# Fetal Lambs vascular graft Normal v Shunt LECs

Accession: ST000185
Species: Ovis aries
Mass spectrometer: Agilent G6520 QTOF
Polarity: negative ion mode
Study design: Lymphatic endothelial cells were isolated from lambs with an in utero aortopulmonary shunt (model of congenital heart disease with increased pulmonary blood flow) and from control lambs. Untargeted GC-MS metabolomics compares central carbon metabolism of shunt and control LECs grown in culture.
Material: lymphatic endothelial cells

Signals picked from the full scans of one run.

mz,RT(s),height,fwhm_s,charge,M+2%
218.923,370,1.0e3,4,-,-
174.959,370,9.4e2,5,-,-
189.002,370,8.8e2,14,-,-
323.011,371,1.3e3,24,-,-
180.997,371,1.1e3,22,-,-
422.848,371,9.5e2,12,-,-
156.951,371,9.0e2,15,-,-
271.167,371,8.9e2,23,-,-
361.007,371,8.5e2,8,-,-
252.901,372,1.2e3,14,-,-
855.977,372,1.0e3,61,-,-
177.040,373,1.0e3,41,-,-
196.980,373,8.5e2,28,-,-
335.225,374,8.8e2,51,-,-
867.005,375,1.1e3,136,-,-
286.976,375,1.0e3,35,-,-
410.849,377,1.4e3,11,-,-
98.951,377,1.1e3,26,-,-
194.983,377,1.0e3,12,-,-
186.968,377,9.4e2,10,-,-
241.972,377,9.1e2,46,-,-
249.154,377,8.5e2,8,-,-
342.959,377,8.4e2,32,-,-
394.848,377,8.4e2,10,-,-
336.989,377,8.4e2,10,-,-
230.988,378,1.1e3,11,-,-
404.980,378,8.6e2,11,-,-
204.912,378,7.9e2,17,-,-
136.872,379,1.3e3,47,-,-
484.942,379,9.2e2,13,-,-
277.201,379,8.8e2,19,-,-
434.872,380,1.1e3,26,-,-
161.002,380,8.9e2,18,-,-
498.873,380,8.1e2,16,-,-
363.006,380,7.8e2,25,-,-
280.986,381,1.3e3,20,-,-
220.928,381,9.8e2,14,-,-
218.929,381,9.2e2,10,-,-
691.971,382,1.1e3,11,-,-
323.008,382,1.1e3,8,-,-
295.228,382,1.1e3,58,-,-
1016.989,382,1.1e3,49,-,-
156.951,382,1.0e3,33,-,-
258.919,382,9.6e2,6,-,-
706.994,383,1.6e3,295,-,-
424.839,383,1.2e3,27,-,-
271.172,383,8.3e2,12,-,-
396.839,383,7.9e2,16,-,-
285.101,384,1.2e3,24,-,-
365.018,385,1.0e3,50,-,-
134.974,386,9.4e2,25,-,-
339.200,386,9.0e2,26,-,-
408.863,387,1.2e3,5,-,-
1176.236,387,9.1e2,131,-,-
440.854,387,9.0e2,59,-,-
222.029,387,8.7e2,8,-,-
230.985,388,1.2e3,8,-,-
185.153,388,1.1e3,33,-,-
269.249,388,9.2e2,8,-,-
297.244,388,8.7e2,30,-,-
232.922,389,1.6e3,9,1,18
202.029,389,1.4e3,92,-,-
293.192,389,1.1e3,11,-,-
176.983,389,8.6e2,9,-,-
173.958,389,8.6e2,57,-,-
196.874,390,1.4e3,7,-,-
330.982,390,7.9e2,9,-,-
249.975,391,1.3e3,16,-,-
436.864,392,1.0e3,7,-,-
351.228,392,8.9e2,20,-,-
429.241,392,7.9e2,17,-,-
470.899,392,7.9e2,18,-,-
285.098,393,1.3e3,13,-,-
277.202,393,1.1e3,20,-,-
410.854,394,1.4e3,25,-,-
250.146,394,8.3e2,26,-,-
544.963,395,7.8e2,37,-,-
174.955,396,9.6e2,26,-,-
258.915,396,9.5e2,31,-,-
230.989,396,9.1e2,7,-,-
301.215,396,8.3e2,53,-,-
352.849,396,8.2e2,33,-,-
416.812,397,7.9e2,20,-,-
1036.068,398,1.1e3,112,-,-
201.111,399,1.6e3,17,-,-
247.051,399,1.5e3,8,-,-
278.944,399,1.4e3,25,-,-
426.835,399,8.2e2,54,-,-
445.186,401,1.3e3,18,-,-
1016.988,402,1.3e3,122,-,-
269.248,402,8.9e2,10,-,-
855.980,403,1.0e3,29,-,-
196.878,404,1.5e3,20,-,-
293.187,405,9.9e2,12,-,-
257.154,406,1.2e3,36,-,-
209.005,406,9.2e2,19,-,-
189.004,406,8.5e2,16,-,-
138.942,407,1.0e3,55,-,-
406.869,407,8.6e2,11,-,-
394.844,407,7.9e2,23,-,-
444.948,408,8.8e2,17,-,-
208.935,408,7.9e2,31,-,-
230.987,409,1.0e3,14,-,-
496.891,410,8.1e2,15,-,-
894.941,410,8.0e2,47,-,-
203.017,411,1.4e3,10,-,-
180.996,411,1.0e3,4,-,-
226.953,411,8.0e2,43,-,-
434.883,412,7.8e2,9,-,-
208.070,413,1.2e3,9,-,-
186.967,413,1.1e3,22,-,-
177.039,413,1.0e3,21,-,-
158.126,413,9.7e2,61,-,-
468.896,413,8.2e2,20,-,-
486.941,413,8.2e2,52,-,-
202.987,414,1.5e3,15,-,-
335.223,414,1.0e3,45,-,-
286.973,414,9.4e2,21,-,-
330.981,414,8.9e2,17,-,-
255.027,414,7.9e2,9,-,-
249.147,415,9.5e2,11,-,-
434.873,415,9.2e2,27,-,-
330.977,415,8.2e2,12,-,-
176.931,415,8.1e2,17,-,-
408.859,416,1.4e3,53,-,-
209.008,416,9.5e2,7,-,-
158.920,416,9.1e2,65,-,-
223.023,417,9.3e2,11,-,-
727.992,417,8.3e2,106,-,-
204.910,417,8.1e2,49,-,-
185.151,417,8.0e2,19,-,-
184.961,418,1.3e3,106,-,-
218.923,418,1.2e3,9,-,-
134.974,418,1.1e3,7,-,-
420.865,418,8.8e2,12,-,-
269.244,419,9.1e2,14,-,-
440.849,419,8.3e2,8,-,-
222.025,420,8.9e2,35,-,-
414.826,420,8.3e2,6,-,-
297.244,422,1.3e3,65,-,-
278.942,422,1.3e3,9,-,-
438.860,422,1.2e3,9,-,-
176.983,422,9.1e2,15,-,-
293.191,422,8.5e2,6,-,-
363.005,423,9.8e2,9,-,-
208.071,424,1.3e3,93,-,-
180.999,425,1.2e3,25,-,-
256.899,425,1.1e3,14,-,-
156.953,425,1.0e3,18,-,-
196.876,426,1.5e3,45,-,-
361.008,426,1.1e3,66,-,-
339.200,426,1.1e3,42,-,-
230.984,426,1.0e3,8,-,-
285.101,428,1.3e3,13,-,-
249.151,429,9.3e2,6,-,-
365.017,430,9.4e2,14,-,-
363.009,430,8.5e2,23,-,-
466.895,430,8.3e2,12,-,-
498.879,430,8.3e2,15,-,-
280.984,431,1.4e3,17,-,-
412.833,431,1.0e3,9,-,-
396.843,431,8.1e2,45,-,-
424.839,432,1.1e3,69,-,-
155.947,432,8.2e2,34,-,-
319.229,433,1.6e3,114,-,-
984.992,433,1.4e3,60,-,-
220.924,433,1.1e3,52,-,-
1161.972,433,9.4e2,73,-,-
412.841,434,1.4e3,49,-,-
293.182,434,1.1e3,10,-,-
440.856,434,1.0e3,21,-,-
286.972,434,1.0e3,10,-,-
144.110,434,8.8e2,17,-,-
544.968,435,9.7e2,18,-,-
209.004,435,9.2e2,23,-,-
172.833,435,9.1e2,6,-,-
482.941,435,8.6e2,37,-,-
908.052,436,1.1e3,175,-,-
165.003,436,1.0e3,10,-,-
241.973,436,8.1e2,45,-,-
406.868,437,8.9e2,11,-,-
468.894,437,8.1e2,5,-,-
436.861,438,1.5e3,75,-,-
249.975,438,1.3e3,83,-,-
463.198,438,8.0e2,23,-,-
230.983,439,1.1e3,11,-,-
218.925,440,1.6e3,40,-,-
177.039,440,1.4e3,31,-,-
126.904,440,7.9e2,11,-,-
994.032,441,1.3e3,122,-,-
445.185,441,1.1e3,18,-,-
396.217,441,9.3e2,80,-,-
448.886,441,7.7e2,13,-,-
176.988,442,1.1e3,7,-,-
498.883,442,8.3e2,4,-,-
247.055,443,1.4e3,12,-,-
295.225,443,1.1e3,15,-,-
134.974,443,9.3e2,65,-,-
386.825,443,7.9e2,22,-,-
156.950,444,1.1e3,10,-,-
